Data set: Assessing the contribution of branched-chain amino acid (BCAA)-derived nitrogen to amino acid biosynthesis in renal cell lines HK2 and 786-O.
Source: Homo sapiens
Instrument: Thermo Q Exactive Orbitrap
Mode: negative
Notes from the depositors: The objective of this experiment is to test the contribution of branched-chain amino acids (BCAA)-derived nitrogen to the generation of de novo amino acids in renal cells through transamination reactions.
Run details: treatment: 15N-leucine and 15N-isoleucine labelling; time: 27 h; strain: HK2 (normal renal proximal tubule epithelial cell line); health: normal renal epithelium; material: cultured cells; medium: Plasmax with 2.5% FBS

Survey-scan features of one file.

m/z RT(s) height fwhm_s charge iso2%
130.957 355 1.3e5 6 - -
170.833 358 4.5e5 43 - -
85.029 358 2.7e5 64 - -
76.970 358 2.0e5 11 - -
230.987 358 1.5e5 15 - -
348.875 358 9.0e4 25 - -
94.925 359 5.7e5 6 - -
103.999 359 4.5e5 11 - -
232.985 359 1.5e5 14 - -
365.888 359 7.8e4 20 - -
154.036 360 2.5e5 42 - -
151.061 360 2.4e5 23 - -
172.829 360 2.4e5 43 - -
174.839 360 9.3e4 19 - -
172.842 360 9.1e4 29 - -
115.053 362 2.2e5 6 - -
184.061 363 5.8e4 14 - -
208.944 363 5.8e4 9 - -
92.928 364 9.2e5 8 - -
173.828 364 4.7e5 31 - -
255.034 364 4.4e5 19 - -
138.860 364 3.2e5 18 - -
254.038 364 1.1e5 21 - -
174.828 364 8.7e4 16 - -
103.999 366 5.1e5 5 - -
76.959 367 7.5e4 39 - -
115.059 368 4.9e5 7 - -
137.891 368 1.3e5 48 - -
153.868 368 7.5e4 30 - -
114.051 368 6.2e4 9 - -
256.059 369 5.0e5 38 1 42
76.970 369 1.8e5 7 - -
333.012 369 1.7e5 16 - -
293.175 372 9.3e5 37 1 -
197.807 372 7.4e5 5 - -
329.152 372 6.1e5 33 - -
268.901 372 6.0e5 45 - -
195.810 372 5.8e5 5 - -
160.841 372 5.7e5 5 - -
162.838 372 5.3e5 5 - -
199.804 372 3.8e5 5 - -
138.860 372 3.6e5 29 - -
168.836 372 3.5e5 42 - -
270.898 372 2.7e5 45 - -
328.168 372 2.4e5 30 1 32
417.179 372 2.4e5 37 1 29
331.149 372 2.1e5 32 1 -
164.835 372 1.6e5 8 - -
174.828 372 1.3e5 24 - -
118.951 372 1.1e5 46 - -
146.045 372 1.1e5 16 - -
208.923 372 8.0e4 19 - -
114.043 372 6.3e4 13 - -
155.865 372 6.0e4 38 - -
201.076 372 5.9e4 25 - -
140.071 373 1.0e5 44 - -
147.029 373 6.5e4 34 - -
411.089 373 6.0e4 20 - -
240.064 373 5.7e4 32 - -
397.197 373 5.7e4 28 - -
115.053 374 7.9e5 13 1 -
141.923 374 2.6e5 62 - -
189.076 374 1.1e5 34 - -
244.118 374 8.0e4 35 - -
331.983 376 8.8e4 17 - -
421.929 376 6.7e4 42 - -
388.711 377 1.1e5 34 - -
195.810 377 9.0e4 13 - -
307.166 377 6.2e4 27 - -
284.774 377 6.1e4 28 - -
143.107 378 1.0e6 5 - -
269.900 378 9.8e4 45 - -
227.128 378 7.5e4 38 - -
440.678 378 6.2e4 23 - -
115.053 379 8.5e5 11 - -
130.957 379 6.3e5 34 - -
177.033 379 1.5e5 28 - -
114.052 379 8.8e4 16 - -
125.900 379 8.8e4 14 - -
121.029 381 6.1e5 21 - -
152.871 381 4.0e5 25 - -
326.759 381 3.0e5 35 - -
239.129 381 8.0e4 29 - -
191.019 381 6.7e4 27 - -
132.954 382 3.1e5 34 - -
132.900 382 1.8e5 47 - -
242.103 382 1.6e5 32 - -
324.762 382 1.4e5 35 - -
136.033 382 1.2e5 50 - -
330.155 382 9.7e4 27 - -
143.107 383 9.5e5 11 - -
154.869 383 2.4e5 34 - -
212.023 383 2.2e5 34 - -
386.714 383 1.9e5 34 - -
96.977 383 1.5e5 15 - -
238.108 383 9.3e4 72 - -
244.170 383 6.6e4 8 - -
223.108 383 6.4e4 25 - -
446.670 384 1.2e5 33 - -
564.584 384 8.0e4 28 - -
316.139 384 7.4e4 25 - -
347.137 384 6.9e4 22 - -
341.870 384 5.7e4 25 - -
111.020 386 2.6e5 9 - -
76.970 386 1.8e5 27 - -
442.676 386 1.3e5 34 - -
161.045 386 8.2e4 39 - -
103.999 387 5.4e5 18 - -
96.922 387 4.2e5 22 - -
163.024 387 6.5e4 19 - -
273.100 388 1.1e6 30 1 37
188.092 388 6.9e5 30 - -
238.127 388 5.3e5 38 - -
162.040 388 1.2e5 29 - -
226.108 388 1.1e5 30 - -
233.102 388 8.9e4 35 - -
204.087 390 9.0e4 15 - -
266.803 391 4.3e5 44 - -
111.020 391 3.0e5 11 - -
558.592 391 1.2e5 27 - -
618.548 391 9.5e4 9 - -
82.954 391 9.3e4 6 - -
156.066 391 8.9e4 43 - -
243.061 391 6.3e4 26 - -
270.797 392 4.9e5 40 - -
251.018 392 2.4e5 13 - -
384.717 392 1.9e5 33 - -
272.794 392 1.8e5 42 - -
346.878 392 1.8e5 18 - -
444.673 392 1.7e5 33 - -
330.753 392 1.6e5 34 - -
504.628 392 1.4e5 32 - -
562.587 392 1.3e5 20 - -
620.545 392 9.6e4 8 - -
382.720 392 7.7e4 33 - -
189.095 392 7.7e4 16 - -
576.563 392 6.4e4 9 - -
448.667 392 6.1e4 20 - -
287.911 393 9.6e5 18 1 42
268.800 393 7.1e5 42 - -
328.756 393 2.5e5 37 - -
290.905 393 2.4e5 16 - -
173.957 393 2.1e5 24 - -
150.032 393 2.1e5 11 - -
502.631 393 1.8e5 25 - -
560.590 393 1.4e5 32 - -
207.978 393 1.4e5 10 - -
316.980 393 1.3e5 14 - -
253.015 393 1.2e5 8 - -
138.875 393 1.1e5 11 - -
164.839 393 7.9e4 10 - -
152.029 393 7.2e4 16 - -
155.946 393 6.5e4 14 - -
215.041 395 8.7e5 13 1 -
169.098 395 6.0e5 23 1 -
140.010 395 5.3e5 11 - -
183.015 395 4.7e5 13 - -
380.905 395 3.1e5 20 - -
335.901 395 3.1e5 24 - -
236.927 395 1.8e5 50 - -
205.074 395 1.4e5 12 - -
439.875 395 1.4e5 20 - -
209.975 395 1.2e5 10 - -
500.634 395 1.2e5 32 - -
442.866 395 1.1e5 19 - -
474.841 395 9.7e4 16 - -
78.959 395 9.6e4 48 - -
458.882 395 8.8e4 15 - -
162.842 395 8.2e4 16 - -
484.878 395 7.8e4 12 - -
318.060 395 7.7e4 8 - -
413.878 395 7.6e4 9 - -
506.625 395 7.1e4 20 - -
370.867 395 7.1e4 41 - -
395.868 395 6.2e4 14 - -
96.922 396 1.1e6 15 - -
143.107 396 8.2e5 7 - -
364.888 396 6.2e5 16 1 48
234.930 396 4.8e5 48 - -
174.946 396 4.4e5 29 - -
152.883 396 3.8e5 31 - -
390.885 396 3.8e5 18 1 51
150.886 396 3.8e5 29 - -
248.053 396 3.5e5 65 - -
414.875 396 2.8e5 15 1 -
396.864 396 2.6e5 11 1 -
310.901 396 2.1e5 35 1 -
208.945 396 1.6e5 9 - -
208.845 396 1.5e5 37 - -
518.848 396 1.4e5 12 1 -
212.839 396 1.1e5 44 - -
306.076 396 1.1e5 23 - -
389.888 396 9.4e4 21 - -
348.875 396 8.0e4 10 - -
136.877 396 7.6e4 15 - -
517.851 396 6.2e4 9 - -
252.923 396 6.1e4 10 - -
246.056 397 1.0e6 68 - -
128.892 397 5.4e5 18 1 -
315.904 397 1.9e5 51 - -
239.003 397 1.9e5 43 - -
96.960 397 1.4e5 7 - -
316.901 397 1.2e5 28 - -
262.783 397 9.2e4 19 - -
357.915 397 8.0e4 28 - -
562.856 397 7.9e4 10 - -
264.780 397 7.5e4 16 - -
260.786 397 6.1e4 14 - -
130.889 398 6.1e5 43 1 42
132.946 398 4.0e5 25 - -
440.871 398 2.7e5 19 1 -
253.941 398 2.4e5 46 - -
356.915 398 1.7e5 46 - -
148.863 398 1.7e5 41 - -
379.908 398 1.6e5 20 - -
96.977 398 1.5e5 21 - -
154.880 398 1.4e5 29 - -
233.934 398 1.2e5 49 - -
178.054 398 1.2e5 49 - -
108.937 398 8.0e4 60 - -
154.928 398 6.6e4 8 - -
510.874 398 5.7e4 15 - -
144.869 400 4.4e5 43 - -
210.842 400 2.0e5 40 - -
381.904 400 8.2e4 15 - -
358.912 400 7.8e4 28 - -
304.015 400 7.3e4 38 - -
483.881 400 6.2e4 12 - -
146.866 401 4.6e5 43 - -
242.960 401 7.0e4 26 - -
313.908 402 6.5e5 51 - -
254.938 402 4.6e5 49 - -
111.020 402 2.5e5 9 - -
132.886 402 1.9e5 10 - -
302.927 402 1.0e5 44 - -
235.930 402 9.5e4 30 - -
362.007 402 6.5e4 28 - -
311.911 403 7.2e5 50 - -
438.983 403 6.6e4 33 - -
301.931 403 5.8e4 20 - -
99.925 405 1.9e5 88 - -
334.912 405 1.2e5 43 - -
96.922 406 8.0e5 5 - -
200.950 406 1.2e5 45 - -
204.825 406 8.4e4 24 - -
433.895 407 7.7e4 34 - -
258.920 408 9.3e5 46 - -
329.922 408 7.2e5 48 - -
89.024 408 3.7e5 33 - -
361.006 408 3.7e5 33 - -
251.944 408 3.0e5 50 - -
257.924 408 2.5e5 45 - -
434.892 408 1.3e5 46 - -
96.977 408 1.2e5 11 - -
355.918 408 1.0e5 46 - -
128.900 408 9.6e4 57 - -
435.892 408 6.8e4 11 - -
216.035 410 7.0e5 28 1 -
276.931 410 7.0e5 45 - -
319.006 410 6.4e5 28 - -
179.055 410 3.1e5 25 - -
275.934 410 2.0e5 46 - -
259.920 410 1.9e5 48 - -
96.960 410 1.2e5 20 - -
436.889 410 6.3e4 35 - -
241.029 410 5.7e4 11 - -
282.033 411 3.5e5 26 1 17
89.024 412 4.4e5 8 - -
333.914 412 2.0e5 40 - -
98.974 412 1.5e5 44 - -
406.901 412 1.4e5 39 - -
126.903 412 1.2e5 54 - -
360.010 412 1.1e5 30 - -
278.928 412 8.3e4 40 - -
245.043 413 3.4e5 29 - -
96.973 413 1.5e5 30 - -
320.006 413 1.3e5 23 - -
217.036 413 8.5e4 26 - -
96.922 415 8.1e5 16 - -
321.002 415 2.5e5 28 - -
111.020 415 2.3e5 8 - -
218.032 415 2.2e5 29 1 -
318.009 415 2.2e5 24 - -
247.040 415 1.3e5 25 - -
260.917 415 1.1e5 38 - -
247.060 415 8.7e4 49 - -
278.937 415 8.4e4 39 - -
286.879 415 6.8e4 23 - -
97.973 418 2.4e5 74 - -
87.008 418 2.2e5 19 - -
100.971 418 6.6e4 59 - -
143.034 420 5.9e4 31 - -
197.957 421 4.1e5 45 - -
108.902 421 1.3e5 48 - -
277.930 421 1.3e5 48 - -
111.020 422 2.5e5 10 - -
96.960 422 9.0e4 14 - -
98.974 423 1.4e5 29 - -
99.970 423 9.4e4 58 - -
87.008 425 2.6e5 34 - -
346.890 427 1.9e5 41 - -
112.999 427 7.6e4 26 - -
288.876 427 5.6e4 16 - -
96.966 428 1.4e5 29 - -
348.887 428 9.8e4 40 - -
118.899 428 6.3e4 35 - -
112.017 428 6.3e4 14 - -
303.979 428 5.9e4 18 - -
88.004 430 3.0e5 14 - -
140.975 430 2.4e5 20 - -
142.050 430 2.1e5 36 - -
142.972 430 2.0e5 23 - -
195.975 430 2.0e5 20 - -
199.953 430 1.9e5 45 - -
193.978 430 1.7e5 18 - -
87.972 430 1.3e5 24 - -
96.980 430 1.1e5 24 - -
197.972 430 1.1e5 18 - -
89.969 430 8.6e4 19 - -
144.969 430 7.9e4 21 - -
248.979 430 7.1e4 23 - -
301.982 430 6.9e4 26 - -
125.946 430 6.5e4 10 - -
246.981 430 6.4e4 8 - -
117.019 431 9.3e5 19 1 -
112.985 431 3.1e5 40 - -
130.050 431 2.0e5 38 - -
250.976 431 6.1e4 5 - -
150.889 432 1.2e5 44 - -
105.019 432 8.2e4 6 - -
99.008 432 6.1e4 34 - -
232.050 433 2.8e5 18 - -
131.035 433 1.9e5 30 - -
132.886 433 1.5e5 9 - -
102.019 433 1.4e5 20 - -
110.899 433 9.1e4 50 - -
144.066 433 6.5e4 11 - -
144.991 433 6.2e4 25 - -
216.042 435 5.0e5 9 - -
128.892 435 4.2e5 26 - -
254.033 435 2.8e5 14 - -
234.048 435 2.5e5 16 - -
218.040 435 1.6e5 10 - -
393.155 435 1.1e5 10 - -
168.077 435 7.5e4 8 - -
376.117 435 6.7e4 9 - -
377.148 435 6.5e4 9 - -
357.179 435 6.1e4 6 - -
438.983 435 5.9e4 8 - -
427.908 435 5.7e4 10 - -
143.107 436 1.0e6 40 - -
391.025 436 6.2e5 6 - -
193.013 436 4.9e5 6 - -
154.947 436 4.4e5 57 - -
132.946 436 3.9e5 9 - -
234.921 436 2.8e5 10 - -
114.031 436 2.4e5 7 - -
371.947 436 1.8e5 11 - -
392.022 436 1.8e5 5 - -
256.029 436 1.7e5 19 - -
139.984 436 1.4e5 6 - -
145.050 436 1.4e5 35 - -
292.891 436 1.4e5 25 - -
390.029 436 1.3e5 5 - -
174.954 436 1.3e5 16 - -
373.943 436 1.3e5 9 - -
269.058 436 1.1e5 6 - -
442.866 436 9.5e4 15 - -
97.004 436 9.2e4 6 - -
320.007 436 9.0e4 9 - -
240.022 436 8.9e4 7 - -
204.040 436 8.6e4 15 - -
295.051 436 8.4e4 5 - -
136.877 436 7.5e4 5 - -
395.152 436 7.5e4 11 - -
138.875 436 7.5e4 4 - -
489.861 436 6.8e4 6 - -
431.902 436 6.8e4 13 - -
103.003 436 6.6e4 15 - -
547.819 436 6.2e4 7 - -
127.015 436 5.9e4 13 - -
112.017 437 9.0e5 6 1 -
364.888 437 6.7e5 10 1 60
188.092 437 6.7e5 10 1 -
121.029 437 5.3e5 25 - -
233.923 437 4.0e5 10 - -
469.002 437 2.6e5 6 1 -
116.035 437 2.5e5 30 - -
238.025 437 1.9e5 11 - -
195.010 437 1.9e5 6 - -
346.878 437 1.5e5 26 - -
242.103 437 1.4e5 13 - -
162.842 437 1.4e5 5 - -
160.841 437 1.3e5 5 - -
164.839 437 1.2e5 9 - -
429.905 437 1.1e5 11 - -
163.024 437 1.1e5 18 - -
313.048 437 1.1e5 6 - -
360.010 437 1.0e5 4 - -
369.949 437 1.0e5 13 - -
